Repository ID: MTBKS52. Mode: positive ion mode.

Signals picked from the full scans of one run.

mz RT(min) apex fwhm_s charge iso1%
147.938 16.30 1.2e1 4 - -
550.530 16.31 4.1e1 5 - -
664.666 16.31 3.6e1 5 - -
619.597 16.31 3.2e1 6 - -
658.625 16.31 3.1e1 2 - -
567.568 16.31 3.1e1 6 - -
512.526 16.31 2.8e1 8 - -
663.638 16.31 2.7e1 8 - -
631.593 16.31 2.6e1 10 - -
624.631 16.32 4.0e1 9 - -
540.552 16.32 2.9e1 7 - -
695.655 16.32 1.6e1 4 - -
738.684 16.32 1.3e1 5 - -
483.482 16.32 9.1e0 6 - -
611.623 16.33 2.3e1 3 - -
716.695 16.33 2.3e1 4 - -
681.624 16.33 2.1e1 4 - -
734.723 16.33 1.9e1 5 - -
470.462 16.33 7.1e0 3 - -
720.711 16.34 2.0e1 4 - -
927.225 16.34 1.6e1 6 - -
136.024 16.34 1.4e1 6 - -
495.473 16.34 1.3e1 5 - -
504.458 16.34 1.1e1 8 - -
543.460 16.34 1.0e1 6 - -
105.951 16.34 9.1e0 4 - -
101.012 16.34 6.1e0 5 - -
648.647 16.35 4.0e1 7 - -
603.555 16.35 2.9e1 6 - -
688.661 16.35 2.7e1 5 - -
549.523 16.35 2.4e1 6 - -
684.639 16.35 2.0e1 5 - -
730.710 16.35 1.9e1 4 - -
548.522 16.35 3.5e1 8 - -
577.552 16.35 3.2e1 4 - -
555.467 16.35 9.5e0 5 - -
634.626 16.36 4.5e1 4 - -
609.615 16.36 3.5e1 9 - -
536.514 16.36 3.3e1 4 - -
586.544 16.36 2.6e1 4 - -
561.517 16.36 2.3e1 5 - -
716.687 16.36 1.7e1 6 - -
528.551 16.36 1.5e1 10 - -
605.582 16.37 3.8e1 8 - -
591.561 16.37 3.5e1 4 - -
579.573 16.37 3.5e1 4 - -
539.544 16.37 1.9e1 6 - -
511.501 16.37 1.8e1 14 - -
555.573 16.37 1.7e1 4 - -
635.625 16.38 3.9e1 22 - -
610.631 16.38 3.8e1 3 - -
562.539 16.38 3.5e1 4 - -
571.484 16.38 1.7e1 4 - -
728.677 16.38 1.7e1 8 - -
669.603 16.38 1.3e1 6 - -
503.413 16.38 1.1e1 4 - -
478.444 16.38 9.8e0 6 - -
199.187 16.38 5.1e0 5 - -
582.598 16.39 4.4e1 3 - -
602.565 16.39 4.1e1 6 - -
660.634 16.39 3.5e1 5 - -
520.488 16.39 2.8e1 12 - -
534.512 16.39 2.8e1 10 - -
575.530 16.39 2.2e1 6 - -
578.568 16.40 4.7e1 5 - -
484.490 16.40 2.0e1 5 - -
671.628 16.40 1.9e1 4 - -
565.562 16.41 3.5e1 3 - -
644.609 16.41 3.1e1 4 - -
549.514 16.41 2.9e1 4 - -
574.535 16.41 2.9e1 6 - -
702.674 16.41 2.7e1 7 - -
647.641 16.41 2.7e1 4 - -
182.192 16.41 2.5e1 9 - -
243.891 16.41 2.2e1 6 - -
612.633 16.41 2.1e1 5 - -
509.490 16.41 1.3e1 10 - -
331.209 16.41 1.1e1 6 - -
105.960 16.41 9.0e0 3 - -
621.614 16.41 3.6e1 3 - -
706.714 16.41 2.4e1 11 - -
638.212 16.41 2.3e1 5 - -
480.477 16.41 1.5e1 3 - -
551.529 16.42 2.9e1 4 - -
726.684 16.42 1.1e1 4 - -
612.188 16.43 3.7e1 10 - -
562.527 16.43 3.4e1 3 - -
217.105 16.43 1.5e1 4 - -
607.602 16.44 3.2e1 11 - -
572.517 16.44 1.7e1 5 - -
111.524 16.44 1.6e1 4 - -
547.489 16.44 1.5e1 6 - -
632.624 16.45 3.0e1 6 - -
413.281 16.45 1.6e1 5 - -
223.990 16.45 1.2e1 6 - -
646.614 16.46 4.0e1 7 - -
676.665 16.46 3.5e1 4 - -
556.577 16.46 2.6e1 4 - -
406.333 16.46 1.9e1 6 - -
105.955 16.46 1.2e1 8 - -
499.507 16.46 8.1e0 5 - -
564.557 16.46 4.6e1 12 - -
604.585 16.46 4.4e1 4 - -
664.673 16.46 3.9e1 4 - -
522.503 16.46 3.3e1 10 - -
588.547 16.46 2.7e1 6 - -
614.468 16.46 1.1e1 6 - -
581.583 16.47 3.8e1 6 - -
600.544 16.47 2.8e1 11 - -
574.541 16.47 2.4e1 8 - -
102.094 16.47 2.0e1 5 - -
595.587 16.48 3.0e1 5 - -
661.646 16.48 3.0e1 6 - -
170.103 16.48 2.0e1 3 - -
599.526 16.48 1.9e1 6 - -
714.681 16.48 1.8e1 3 - -
111.523 16.48 1.4e1 5 - -
538.533 16.49 3.3e1 3 - -
672.643 16.49 3.2e1 5 - -
647.614 16.49 2.8e1 14 - -
182.196 16.49 2.3e1 11 - -
339.350 16.49 1.9e1 9 - -
100.073 16.49 5.1e0 4 - -
273.175 16.50 3.3e1 5 - -
633.623 16.50 2.7e1 5 - -
659.634 16.50 2.1e1 5 - -
559.507 16.50 1.7e1 4 - -
562.551 16.51 2.8e1 8 - -
563.522 16.51 2.7e1 6 - -
570.465 16.51 2.4e1 4 - -
171.153 16.51 1.5e1 4 - -
514.538 16.51 1.4e1 5 - -
136.023 16.51 1.4e1 2 - -
265.963 16.51 8.1e0 3 - -
568.581 16.52 4.5e1 13 - -
648.645 16.52 4.2e1 4 - -
662.650 16.52 3.8e1 8 - -
617.581 16.52 3.4e1 5 - -
623.639 16.52 3.2e1 12 - -
574.521 16.52 2.6e1 6 - -
555.563 16.52 1.6e1 4 - -
527.534 16.52 1.2e1 5 - -
184.990 16.52 2.5e1 4 - -
537.519 16.52 2.3e1 19 - -
521.487 16.52 2.0e1 4 - -
615.584 16.52 1.8e1 5 - -
584.499 16.52 1.3e1 4 - -
497.489 16.52 1.0e1 4 - -
709.620 16.52 8.2e0 5 - -
792.744 16.52 6.1e0 5 - -
456.464 16.52 6.1e0 3 - -
565.553 16.53 2.7e1 4 - -
512.520 16.53 2.5e1 5 - -
142.100 16.53 1.0e1 5 - -
146.985 16.54 4.3e1 41 - -
649.632 16.54 3.1e1 5 - -
547.503 16.54 1.8e1 5 - -
339.364 16.54 9.1e0 7 - -
563.533 16.55 2.4e1 6 - -
157.089 16.55 1.5e1 9 - -
102.078 16.55 1.2e1 7 - -
745.649 16.55 8.8e0 5 - -
139.991 16.56 2.2e1 8 - -
700.639 16.56 2.1e1 7 - -
501.428 16.56 9.1e0 6 - -
778.687 16.56 7.1e0 5 - -
564.550 16.57 4.2e1 7 - -
665.671 16.57 2.7e1 8 - -
684.636 16.57 1.8e1 2 - -
655.596 16.57 1.8e1 4 - -
641.566 16.57 1.7e1 2 - -
141.000 16.57 1.1e1 4 - -
129.990 16.57 8.1e0 6 - -
610.631 16.57 3.4e1 6 - -
633.600 16.57 3.4e1 6 - -
638.658 16.57 3.3e1 7 - -
536.514 16.57 2.7e1 4 - -
586.541 16.57 2.2e1 5 - -
628.572 16.57 2.1e1 5 - -
229.154 16.57 1.2e1 4 - -
632.610 16.58 4.1e1 8 - -
522.510 16.58 3.5e1 7 - -
673.641 16.58 2.7e1 9 - -
145.958 16.58 8.1e0 5 - -
552.563 16.59 3.8e1 4 - -
590.551 16.59 3.4e1 3 - -
644.615 16.59 3.1e1 8 - -
574.529 16.59 2.8e1 3 - -
540.554 16.59 2.8e1 4 - -
518.478 16.59 1.7e1 8 - -
170.098 16.59 1.4e1 5 - -
582.592 16.60 4.6e1 17 - -
593.576 16.60 3.3e1 4 - -
588.546 16.60 3.1e1 5 - -
567.569 16.60 2.5e1 6 - -
703.665 16.60 1.6e1 6 - -
650.659 16.61 3.3e1 7 - -
666.678 16.61 2.7e1 4 - -
657.609 16.61 2.2e1 6 - -
615.561 16.61 1.9e1 6 - -
